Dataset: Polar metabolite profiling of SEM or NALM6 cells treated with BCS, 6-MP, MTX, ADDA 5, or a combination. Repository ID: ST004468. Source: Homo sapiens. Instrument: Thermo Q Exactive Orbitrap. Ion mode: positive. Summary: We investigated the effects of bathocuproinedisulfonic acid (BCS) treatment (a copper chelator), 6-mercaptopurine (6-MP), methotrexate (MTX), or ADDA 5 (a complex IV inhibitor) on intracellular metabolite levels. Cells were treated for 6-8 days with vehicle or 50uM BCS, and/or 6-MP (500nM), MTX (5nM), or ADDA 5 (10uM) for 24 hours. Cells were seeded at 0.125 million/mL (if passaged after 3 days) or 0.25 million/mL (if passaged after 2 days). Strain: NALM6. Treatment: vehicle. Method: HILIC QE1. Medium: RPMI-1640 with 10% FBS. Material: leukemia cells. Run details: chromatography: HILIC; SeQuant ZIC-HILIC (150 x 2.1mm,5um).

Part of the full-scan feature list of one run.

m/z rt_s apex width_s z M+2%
147.055 240 9.1e4 32 - -
87.055 240 8.8e4 10 - -
149.082 242 3.2e5 10 - -
313.118 242 7.9e4 29 - -
369.002 242 7.8e4 10 - -
114.066 243 6.4e5 16 - -
85.076 243 2.0e5 16 - -
152.016 243 8.9e4 14 - -
244.088 243 8.2e4 38 - -
356.167 243 7.9e4 14 - -
162.076 245 3.7e5 18 - -
181.068 245 3.2e5 21 - -
176.091 245 1.3e5 32 - -
193.158 245 1.3e5 51 - -
774.598 245 9.9e4 13 - -
417.997 245 9.9e4 19 - -
448.233 245 9.6e4 11 - -
280.100 245 9.4e4 16 - -
201.050 245 8.9e4 8 - -
266.113 245 7.9e4 13 - -
212.103 245 7.9e4 24 - -
522.251 245 7.4e4 21 - -
230.113 246 7.8e5 21 - -
202.090 246 6.3e5 29 - -
165.066 246 6.0e5 22 - -
243.061 246 5.6e5 56 - -
424.026 246 2.1e5 45 - -
373.124 246 2.0e5 24 - -
370.999 246 1.4e5 27 - -
372.038 246 9.9e4 6 - -
174.127 246 9.7e4 37 - -
283.092 246 9.2e4 19 - -
203.055 246 9.1e4 14 - -
164.143 246 8.3e4 22 - -
362.973 248 1.9e5 35 - -
255.097 248 1.6e5 29 - -
349.978 248 1.2e5 51 - -
294.054 248 1.1e5 65 - -
150.026 248 1.1e5 60 - -
791.966 248 9.8e4 14 - -
348.994 248 7.9e4 17 - -
278.121 248 7.0e4 22 - -
124.072 250 1.3e5 16 - -
178.159 250 1.1e5 67 - -
312.126 250 8.0e4 24 - -
398.977 250 6.9e4 11 - -
74.060 251 6.0e5 17 - -
291.118 251 3.7e5 19 - -
273.119 251 2.7e5 18 - -
76.039 251 2.3e5 16 - -
306.263 251 2.2e5 368 - -
243.023 251 2.1e5 100 - -
124.125 251 1.6e5 22 - -
136.112 251 1.4e5 135 - -
108.044 251 1.3e5 11 - -
234.148 251 1.3e5 56 - -
238.082 251 1.2e5 25 - -
253.116 251 1.2e5 10 - -
198.185 251 1.1e5 65 - -
187.107 251 1.1e5 54 - -
199.144 251 9.2e4 46 - -
298.049 251 8.9e4 16 - -
317.134 251 8.0e4 18 - -
254.124 253 4.4e5 16 - -
166.050 253 3.2e5 24 - -
282.054 253 1.5e5 67 - -
393.290 253 1.1e5 46 - -
681.482 253 9.0e4 30 - -
185.055 254 3.0e5 25 - -
120.065 256 7.5e5 13 - -
271.038 256 3.7e5 56 - -
377.984 256 3.4e5 35 - -
452.021 256 1.8e5 33 - -
270.315 256 1.5e5 37 - -
479.032 256 1.4e5 24 - -
413.968 256 1.4e5 54 - -
147.080 256 1.2e5 38 - -
401.985 256 1.2e5 57 - -
336.325 256 1.1e5 68 - -
418.007 256 1.1e5 14 - -
211.169 258 6.2e4 6 - -
184.006 259 2.9e5 76 - -
241.064 259 2.2e5 37 - -
382.999 259 1.9e5 43 - -
367.059 259 1.8e5 18 - -
113.034 259 9.7e4 64 - -
239.148 259 9.1e4 46 - -
156.011 259 8.8e4 10 - -
286.098 259 6.5e4 14 - -
244.081 261 3.4e5 43 - -
89.997 261 2.2e5 41 - -
89.995 261 1.5e5 92 - -
226.071 261 1.5e5 27 - -
429.016 261 8.4e4 6 - -
155.056 261 7.4e4 8 - -
143.034 261 6.9e4 8 - -
103.500 261 6.5e4 14 - -
544.032 262 1.7e5 19 - -
200.055 262 1.1e5 30 - -
355.005 262 8.2e4 6 - -
217.070 262 6.5e4 21 - -
170.044 262 5.5e4 8 - -
211.053 264 1.1e5 57 - -
202.094 264 1.0e5 16 - -
272.076 264 9.5e4 27 - -
194.045 264 7.9e4 19 - -
204.123 266 3.3e5 19 - -
124.063 266 2.9e5 22 - -
186.067 266 1.4e5 13 - -
225.069 266 1.3e5 25 - -
407.000 266 7.5e4 14 - -
139.086 266 6.6e4 29 - -
107.060 267 2.1e5 13 - -
182.044 267 1.7e5 24 - -
378.075 267 1.7e5 21 - -
335.106 267 1.6e5 16 - -
142.062 267 1.6e5 11 - -
174.127 267 1.4e5 120 - -
215.074 267 1.0e5 30 - -
664.456 267 9.4e4 51 - -
163.097 269 7.6e5 8 - -
395.971 269 6.1e5 6 - -
99.055 269 3.9e5 14 - -
156.076 269 3.2e5 6 - -
413.022 269 2.6e5 137 - -
330.081 269 1.6e5 19 - -
161.082 269 1.3e5 19 - -
420.318 269 1.1e5 29 - -
103.039 269 1.1e5 21 - -
421.335 269 1.0e5 30 - -
213.159 269 7.9e4 14 - -
160.060 270 1.5e5 30 - -
173.099 270 9.8e4 8 - -
237.163 270 9.1e4 29 - -
178.050 270 8.7e4 17 - -
286.098 270 7.6e4 11 - -
427.166 270 5.8e4 14 - -
338.018 270 5.7e4 17 - -
286.139 272 1.8e5 27 - -
174.089 272 1.3e5 17 - -
316.102 272 1.3e5 40 - -
148.087 272 1.3e5 11 - -
528.073 272 1.2e5 40 - -
209.092 272 9.6e4 48 - -
147.055 272 8.4e4 11 - -
206.066 273 2.5e5 48 - -
398.011 273 1.5e5 89 - -
138.122 273 1.4e5 21 - -
261.108 273 1.1e5 33 - -
315.174 273 1.1e5 43 - -
274.103 273 9.6e4 27 - -
396.998 273 8.6e4 30 - -
381.991 273 7.3e4 17 - -
200.164 273 6.4e4 8 - -
170.117 273 6.0e4 13 - -
124.096 275 3.8e5 8 - -
612.999 275 2.0e5 30 - -
205.090 275 1.2e5 27 - -
76.039 275 1.0e5 16 - -
433.331 275 9.3e4 24 - -
164.143 275 7.9e4 24 - -
312.126 275 6.1e4 13 - -
125.093 277 1.1e5 22 - -
173.084 277 1.0e5 19 - -
133.079 278 8.6e4 25 - -
203.055 278 8.3e4 25 - -
413.960 278 8.3e4 14 - -
124.082 280 7.4e5 13 - -
284.099 280 1.8e5 18 - -
372.243 280 1.7e5 24 - -
276.127 280 1.5e5 48 - -
175.071 280 8.7e4 14 - -
202.016 280 7.9e4 30 - -
704.577 280 6.9e4 14 - -
794.603 280 6.5e4 11 - -
187.180 281 3.5e5 13 - -
238.082 281 1.5e5 24 - -
206.102 281 9.8e4 52 - -
356.167 281 9.6e4 13 - -
266.088 283 5.6e5 22 - -
367.005 283 4.5e5 49 - -
351.010 283 4.0e5 70 - -
352.018 283 1.7e5 86 - -
153.042 283 1.5e5 62 - -
346.979 283 1.3e5 51 - -
257.039 283 1.2e5 37 - -
132.096 283 1.1e5 22 - -
348.994 283 1.1e5 14 - -
280.100 283 9.7e4 35 - -
134.106 283 8.6e4 13 - -
103.500 283 7.9e4 19 - -
379.976 285 5.0e5 53 - -
430.000 285 1.5e5 62 - -
396.978 285 1.5e5 49 - -
610.983 285 1.3e5 72 - -
535.090 285 6.9e4 16 - -
581.009 286 1.3e5 65 - -
88.112 286 8.1e4 11 - -
82.052 288 7.4e5 6 - -
188.055 288 4.3e5 24 - -
365.997 288 2.4e5 49 - -
566.994 288 8.9e4 8 - -
366.984 288 8.5e4 13 - -
168.090 288 8.3e4 11 - -
141.029 288 7.5e4 16 - -
151.050 288 7.4e4 18 - -
327.007 288 6.7e4 11 - -
395.971 289 4.1e5 11 - -
380.984 289 3.0e5 56 - -
395.995 291 4.4e5 156 - -
124.049 291 4.0e5 14 - -
406.015 291 2.0e5 59 - -
628.994 291 1.2e5 22 - -
453.161 291 8.2e4 10 - -
398.977 293 6.5e5 10 - -
431.093 293 6.2e5 11 - -
345.086 293 4.7e5 8 - -
127.050 293 3.2e5 16 - -
276.071 293 3.1e5 18 - -
384.085 293 3.1e5 10 - -
323.087 293 3.0e5 8 - -
522.080 293 2.8e5 8 - -
561.074 293 2.8e5 11 - -
332.097 293 2.0e5 14 - -
285.107 293 1.8e5 40 - -
493.119 293 1.5e5 8 - -
240.050 293 1.3e5 8 - -
217.118 293 1.2e5 37 - -
258.060 293 1.1e5 8 - -
240.069 293 9.9e4 19 - -
453.016 293 7.8e4 14 - -
359.108 294 7.3e5 16 - -
246.060 294 7.0e5 10 - -
358.124 294 5.0e5 16 - -
387.103 294 4.0e5 34 - -
341.097 294 3.9e5 13 - -
348.064 294 3.0e5 11 - -
215.066 294 3.0e5 14 - -
385.087 294 2.7e5 13 - -
199.983 294 2.5e5 40 - -
454.054 294 2.0e5 6 - -
227.066 294 2.0e5 21 - -
242.066 294 2.0e5 17 - -
498.135 294 2.0e5 8 - -
591.084 294 1.9e5 11 - -
269.076 294 1.4e5 51 - -
389.118 294 8.1e4 8 - -
144.982 296 6.8e5 25 - -
301.048 296 6.4e5 22 - -
138.115 296 5.3e5 46 - -
207.076 296 3.7e5 19 - -
229.082 296 3.3e5 34 - -
146.980 296 3.0e5 22 - -
179.081 296 2.8e5 21 - -
272.087 296 2.7e5 21 - -
230.065 296 2.7e5 32 - -
217.097 296 2.6e5 24 - -
316.066 296 2.6e5 13 - -
193.090 296 2.5e5 19 - -
233.113 296 2.4e5 18 - -
356.108 296 1.9e5 18 - -
209.055 296 1.8e5 14 - -
200.055 296 1.7e5 18 - -
251.102 296 1.2e5 18 - -
228.134 296 1.2e5 29 - -
316.102 296 9.9e4 11 - -
147.055 296 8.3e4 11 - -
124.093 297 7.5e5 22 - -
277.102 297 2.1e5 21 - -
521.096 297 1.3e5 10 - -
209.092 297 1.1e5 13 - -
224.055 297 9.6e4 13 - -
187.071 299 2.8e5 53 - -
526.022 299 2.4e5 11 - -
188.091 299 1.9e5 14 - -
399.103 299 1.4e5 16 - -
299.087 299 1.0e5 21 - -
220.081 301 7.6e5 61 - -
460.041 301 6.0e5 10 - -
319.020 301 4.2e5 13 - -
299.123 301 3.7e5 26 - -
734.569 301 3.5e5 30 - -
445.108 301 3.4e5 16 - -
361.124 301 3.2e5 29 - -
385.069 301 3.2e5 61 - -
403.118 301 3.1e5 10 - -
190.071 301 3.0e5 19 - -
244.093 301 2.8e5 26 - -
369.092 301 2.6e5 30 - -
76.039 301 2.3e5 16 - -
179.063 301 1.9e5 221 - -
256.081 301 1.9e5 30 - -
184.073 301 1.9e5 24 - -
335.015 301 1.9e5 13 - -
720.588 301 1.8e5 38 - -
200.103 301 1.7e5 27 - -
101.034 301 1.6e5 40 - -
394.070 301 1.6e5 13 - -
317.134 301 1.5e5 21 - -
372.243 301 1.5e5 38 - -
421.335 301 1.4e5 50 - -
325.103 301 1.4e5 30 - -
768.588 301 1.4e5 35 - -
790.621 301 1.4e5 16 - -
89.071 301 1.4e5 53 - -
327.118 301 1.3e5 75 - -
326.106 301 1.3e5 24 - -
357.092 301 1.3e5 14 - -
537.091 301 1.3e5 17 - -
359.127 301 1.3e5 14 - -
350.080 301 1.2e5 40 - -
304.102 301 1.1e5 24 - -
704.577 301 1.1e5 21 - -
507.260 301 1.1e5 35 - -
303.082 301 1.0e5 22 - -
282.132 301 9.7e4 71 - -
185.044 301 8.8e4 13 - -
130.159 302 7.7e5 66 - -
163.097 302 7.1e5 8 - -
139.074 302 6.6e5 8 - -
140.034 302 6.3e5 18 - -
111.066 302 5.9e5 21 - -
227.102 302 5.2e5 18 - -
331.113 302 4.5e5 67 - -
72.068 302 4.3e5 14 - -
124.050 302 4.2e5 35 - -
124.124 302 4.0e5 13 - -
315.118 302 3.9e5 38 - -
758.569 302 3.4e5 22 - -
149.082 302 3.3e5 19 - -
746.604 302 3.2e5 29 - -
130.061 302 3.2e5 42 - -
247.087 302 3.1e5 38 - -
733.557 302 2.2e5 29 - -
245.113 302 2.2e5 21 - -
131.081 302 2.0e5 30 - -
502.243 302 1.8e5 37 - -
154.097 302 1.7e5 30 - -
796.619 302 1.6e5 30 - -
782.568 302 1.6e5 35 - -
154.061 302 1.6e5 48 - -
437.080 302 1.5e5 18 - -
744.589 302 1.4e5 29 - -
227.183 302 1.4e5 35 - -
144.081 302 1.4e5 40 - -
202.108 302 1.4e5 19 - -
258.097 302 1.3e5 29 - -
282.116 302 1.3e5 86 - -
808.583 302 1.2e5 32 - -
448.232 302 1.2e5 18 - -
117.066 302 1.2e5 38 - -
135.101 302 1.1e5 64 - -
254.084 302 1.1e5 91 - -
813.617 302 1.0e5 19 - -
334.113 302 1.0e5 21 - -
354.336 302 9.7e4 10 - -
138.091 302 8.9e4 14 - -
396.199 304 3.0e5 56 - -
128.058 304 1.7e5 13 - -
233.065 304 1.4e5 56 - -
484.254 304 1.3e5 45 - -
303.118 304 1.2e5 66 - -
199.144 304 1.0e5 24 - -
158.081 304 1.0e5 13 - -
230.102 304 9.7e4 22 - -
304.299 304 8.9e4 10 - -
142.086 304 8.2e4 22 - -
785.586 305 9.4e4 22 - -
140.044 307 2.5e5 14 - -
137.045 307 2.4e5 18 - -
228.097 307 2.3e5 18 - -
286.104 307 2.0e5 35 - -
428.384 307 1.9e5 133 - -
356.167 307 1.5e5 63 - -
163.071 307 1.4e5 18 - -
276.195 307 1.3e5 34 - -
107.065 307 1.3e5 10 - -
198.185 307 1.2e5 43 - -
301.089 307 1.2e5 45 - -
203.055 307 1.1e5 19 - -
155.068 309 7.4e5 16 - -
158.068 309 7.0e5 16 - -
836.915 309 6.9e5 42 - -
217.082 309 6.0e5 30 - -
173.055 309 5.5e5 24 - -
104.053 309 4.6e5 16 - -
86.060 309 4.4e5 30 - -
172.067 309 3.3e5 18 - -
810.600 309 3.3e5 29 - -
366.075 309 2.9e5 35 - -
297.134 309 2.6e5 56 - -
290.086 309 1.9e5 62 - -
146.060 309 1.8e5 18 - -
264.107 309 1.7e5 80 - -
166.053 309 1.7e5 19 - -
253.080 309 1.6e5 24 - -
215.131 309 1.4e5 11 - -
270.315 309 1.2e5 45 - -
147.091 309 1.2e5 77 - -
336.325 309 1.1e5 30 - -
